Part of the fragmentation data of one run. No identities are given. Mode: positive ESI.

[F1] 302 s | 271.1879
271.1880 999
211.0944 48
161.1318 41
159.1172 43
137.0943 41
133.1025 103
123.0794 73
121.1014 49
119.0859 80
111.0429 42
109.0638 53
105.0698 41
97.0649 72

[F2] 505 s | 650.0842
650.0818 999
648.4488 56
647.4016 85
631.8902 48
421.2494 39
409.2610 39
369.1869 52
343.1734 42
329.1674 46
311.1096 40
307.1492 38
277.1401 40
255.1202 76
253.1030 53
251.1273 42
239.0806 40
237.1053 36
209.0753 44
193.0834 69
181.0836 43
137.0568 61
123.0407 71

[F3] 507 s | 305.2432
109.1022 999

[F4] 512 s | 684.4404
684.4371 999
682.8245 30
681.7587 25
681.4150 28
383.1677 24
381.1846 24
379.2070 24
295.1497 35
271.1162 30
269.1358 26
267.1186 31
255.1174 25
237.1082 25
209.0757 26
197.0771 48
195.0967 58
181.0800 26
179.0658 28
177.0854 25
137.0559 42
133.0835 36
123.0398 53

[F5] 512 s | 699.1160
699.1178 999
697.4127 72
697.3235 57
696.4236 53
439.2295 50
369.1889 60
341.1569 68
329.1577 58
311.1459 52
297.1631 52
239.0905 44
237.1123 70
226.9489 99
209.0767 104
197.0768 168
195.0967 82
193.1184 46
193.0821 111
183.0595 55
181.0822 90
137.0547 128
123.0403 168

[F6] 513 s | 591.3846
591.3815 999
589.4373 126
589.3777 57
589.3011 39
588.5432 63
588.3837 36
349.1539 38
345.1490 40
343.1650 39
329.1570 58
320.8603 49
293.1326 69
291.1128 38
255.1229 62
252.8745 51
251.1217 48
237.1062 63
209.0737 41
197.0798 64
181.0798 80
137.0565 104
123.0415 145

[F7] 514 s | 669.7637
669.7624 999
668.1649 25
667.4368 37
667.3603 30
667.0804 27
666.7416 29
354.1971 18
329.1901 20
329.1522 25
311.1454 28
307.1492 23
295.1500 27
293.1301 21
281.1349 20
251.1203 22
237.1074 24
195.0964 27
181.0801 29
179.1039 21
137.0580 33
133.0858 23
123.0412 50

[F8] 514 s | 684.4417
684.4393 999
682.9236 43
682.6819 55
682.6259 45
681.4213 31
381.1901 36
367.1735 37
271.1122 45
267.1184 32
255.1203 33
253.1019 33
251.1220 48
239.0934 30
237.1046 77
209.0764 34
195.0962 45
181.0806 71
139.0758 32
137.0970 32
137.0561 45
133.0857 31
123.0394 77

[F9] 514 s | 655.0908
655.0872 999
653.4017 37
652.7283 29
652.4235 49
652.1736 24
652.0602 37
579.3702 23
351.1741 25
346.7827 23
283.1134 26
271.1109 20
253.1011 22
211.0957 20
197.0774 25
195.0969 26
184.8860 20
181.0825 36
177.1136 21
158.9721 20
144.0773 25
137.0569 35
123.0408 49

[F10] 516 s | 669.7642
669.7628 999
667.0601 40
353.1968 45
321.1712 34
313.1592 38
295.1476 54
283.2666 38
265.1303 34
253.1013 48
251.1222 65
239.0907 36
237.1107 54
200.9521 56
197.0766 78
193.0853 34
184.8872 46
181.0824 39
179.0657 36
165.0508 34
137.0553 41
123.0397 140
115.0744 33

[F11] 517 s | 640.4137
640.4147 999
638.0614 26
637.7263 24
637.3859 47
637.3093 27
311.1493 31
281.1339 29
253.1046 34
237.1060 33
235.1251 24
225.1080 24
211.0918 24
209.0769 38
200.9502 28
197.0775 51
181.0813 45
179.0653 26
163.0714 25
137.0565 29
123.0830 23
123.0409 36
117.0875 25

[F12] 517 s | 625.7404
625.7382 369
624.0306 203
623.3851 21
623.0294 999
622.7134 27
622.0248 849
559.0164 24
558.0110 54
541.0062 129
540.0056 145
478.9960 38
477.9907 51
475.9909 40
455.9880 37
415.9673 38
413.9784 29
394.9760 25
393.9696 45
353.9581 20
181.0812 25
137.0551 27
123.0393 39

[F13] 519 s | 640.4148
640.4160 999
638.5955 24
637.7360 26
637.4022 51
637.3182 22
323.1486 27
311.1424 32
307.1498 22
283.2650 38
283.1155 21
279.1168 31
253.1031 43
237.1092 38
223.0911 22
211.0949 23
209.0764 25
197.0768 46
195.0989 30
165.0849 23
137.0579 31
123.0404 93
117.0900 27

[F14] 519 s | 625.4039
625.4037 84
623.0286 239
622.0259 999
558.0126 42
541.0071 22
540.0038 123
477.9860 55
475.9908 28
455.9854 18
415.9709 22
413.9745 21
393.9650 28
351.9574 14
331.9536 12
269.9357 11

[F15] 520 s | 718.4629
718.4609 999
716.1167 22
715.4507 30
715.2562 16
715.0346 19
714.8619 18
671.4143 17
349.1945 20
329.1531 28
255.1201 21
253.1377 20
200.9497 20
197.0761 24
193.0777 16
183.0590 17
181.0832 34
137.0558 29
133.0854 25
123.0418 24
117.0523 24
99.0775 20
89.0597 22

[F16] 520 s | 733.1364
733.1356 999
731.5060 22
731.4376 21
730.9703 28
730.7231 40
730.4389 45
730.2132 43
729.9785 77
729.4796 85
723.6649 33
369.1905 22
351.1729 22
323.1530 22
283.1079 21
279.1586 21
226.9486 25
211.0932 30
209.0758 31
181.0790 53
177.1079 28
133.0855 37
123.0411 83

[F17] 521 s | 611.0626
611.0583 999
609.3141 50
608.6970 46
608.3690 37
608.0377 45
329.1530 36
327.1331 35
323.1428 55
307.1431 51
267.1195 66
253.1021 54
226.9488 52
221.1120 59
211.0887 37
209.0769 41
200.9497 257
197.0747 86
193.0847 53
181.0830 47
179.0688 44
158.9625 34
123.0380 102

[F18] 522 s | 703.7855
703.7860 999
701.7580 15
701.4880 25
701.4228 17
701.1166 13
475.2855 14
341.1524 24
269.1377 13
267.1191 15
253.1014 18
237.1072 20
226.9470 37
211.0915 20
200.9548 14
197.0767 30
195.1007 19
183.0627 13
181.0802 19
139.0715 12
137.0566 28
123.0404 32
117.0890 18

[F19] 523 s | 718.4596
718.4620 999
715.4474 45
674.4286 39
674.0976 38
385.1835 28
341.1598 30
320.8593 26
319.1498 25
311.1464 29
267.1166 29
255.1171 31
253.1021 25
226.9469 45
223.0889 30
211.0905 34
209.0747 33
200.9511 25
197.0762 50
195.0986 28
179.0988 32
137.0574 33
123.0400 39

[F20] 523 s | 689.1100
689.1100 999
687.5043 16
687.4349 29
686.7450 13
686.4240 49
686.0791 31
685.9386 14
685.4430 17
671.6850 13
634.4105 13
387.1914 13
269.1365 13
253.1005 19
226.9506 18
211.0933 19
197.0751 26
195.0983 12
181.0813 24
158.9603 13
137.0552 32
123.0790 18
123.0392 33

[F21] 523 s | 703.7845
703.7853 999
701.5391 26
701.3741 21
700.2207 27
699.9833 23
385.1770 23
341.1520 23
336.9288 22
329.1549 22
271.1095 29
269.1371 22
235.1326 22
226.9498 58
209.0759 23
197.0781 38
195.0969 25
193.0821 34
179.0637 26
177.1118 24
137.0537 45
133.0839 36
123.0403 37

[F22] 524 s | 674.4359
674.4346 999
672.4196 15
672.0800 17
671.7388 31
671.4562 50
671.4172 36
671.3521 26
670.9501 16
399.1889 15
363.2051 14
336.9220 26
307.1508 15
255.1153 19
237.1049 17
209.0797 24
200.9503 68
197.0739 26
195.0982 26
181.0798 27
179.0641 22
137.0574 27
123.0407 40

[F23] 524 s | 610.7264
610.7263 999
367.2096 58
336.9278 64
309.1310 62
279.1524 71
279.1161 57
269.1348 80
267.1162 108
253.1041 62
237.1039 148
235.0954 57
226.9481 74
223.0911 62
221.1117 70
200.9498 453
197.0773 131
193.0841 58
181.0822 160
177.0890 62
137.0549 134
123.0395 128
121.0610 66

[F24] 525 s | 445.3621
445.3622 999
443.3381 153
311.1448 32
295.1511 32
255.1179 49
237.1497 30
237.1105 48
235.1308 32
209.0748 71
197.0759 27
193.0805 39
184.8867 49
181.0814 64
179.1043 54
151.1429 30
137.0544 41
123.0395 147
121.0613 59
90.9759 28

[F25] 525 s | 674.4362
674.4343 999
672.4313 35
672.1696 27
672.0764 25
671.9195 21
671.7434 19
671.4208 35
670.9527 16
329.1569 17
311.1376 17
251.1260 20
223.0893 18
221.1152 18
211.0934 19
200.9484 49
197.0762 31
195.0997 22
193.0825 16
181.0835 26
164.0804 20
137.0545 29
123.0398 62

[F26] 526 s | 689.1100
689.1094 999
687.3973 27
687.3450 22
686.9366 26
686.6920 67
686.4409 67
686.1845 66
686.0366 22
685.9392 69
685.4266 28
645.4182 41
512.3150 22
381.1843 24
311.1400 23
297.1254 23
255.1185 38
209.0726 26
193.0813 29
181.0817 33
137.0549 30
125.0203 27
123.0402 65

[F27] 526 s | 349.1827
349.1811 999
347.2495 78
347.2190 45
347.1851 57
293.1330 63
291.1526 78
251.1250 57
235.1238 58
209.0751 66
193.0837 72
177.0845 47

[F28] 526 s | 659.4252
659.4256 999
657.4945 25
657.4146 32
657.3569 23
656.7365 20
656.4109 20
373.2208 18
341.1596 18
311.1403 17
253.1004 19
239.1254 20
237.1055 17
209.0801 20
197.0737 31
195.0974 25
193.0816 22
184.8888 21
181.0799 42
179.1066 15
179.0643 23
137.0541 18
123.0401 57

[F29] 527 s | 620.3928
620.3921 157
559.0147 48
558.0131 268
541.0073 78
540.0027 999
478.9757 50
477.9835 330
475.9882 206
457.9840 49
455.9843 234
415.9704 104
413.9745 99
395.9651 41
393.9676 166
391.9752 40
373.9612 49
351.9558 97
333.9481 45
331.9526 121
289.9400 70
287.9439 35
269.9332 57

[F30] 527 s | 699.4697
699.4711 999
697.9481 83
697.4457 149
697.2361 61
697.1871 70
697.0298 75
696.9332 128
690.0851 59
688.4384 52
675.1006 112
674.7678 140
674.4305 225
674.0989 216
267.1173 54
237.1077 68
226.9475 97
223.0918 59
197.0790 119
195.0990 74
193.0808 78
181.0820 53
123.0426 98

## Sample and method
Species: Mus musculus
Instrument: maXis
Preparation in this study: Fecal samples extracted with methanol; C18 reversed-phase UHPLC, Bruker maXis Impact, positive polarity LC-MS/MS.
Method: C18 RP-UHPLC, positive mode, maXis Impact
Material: feces
Extract: methanol
Dataset: SEED Mouse Fecal
Tags: mouse, fecal, SEED
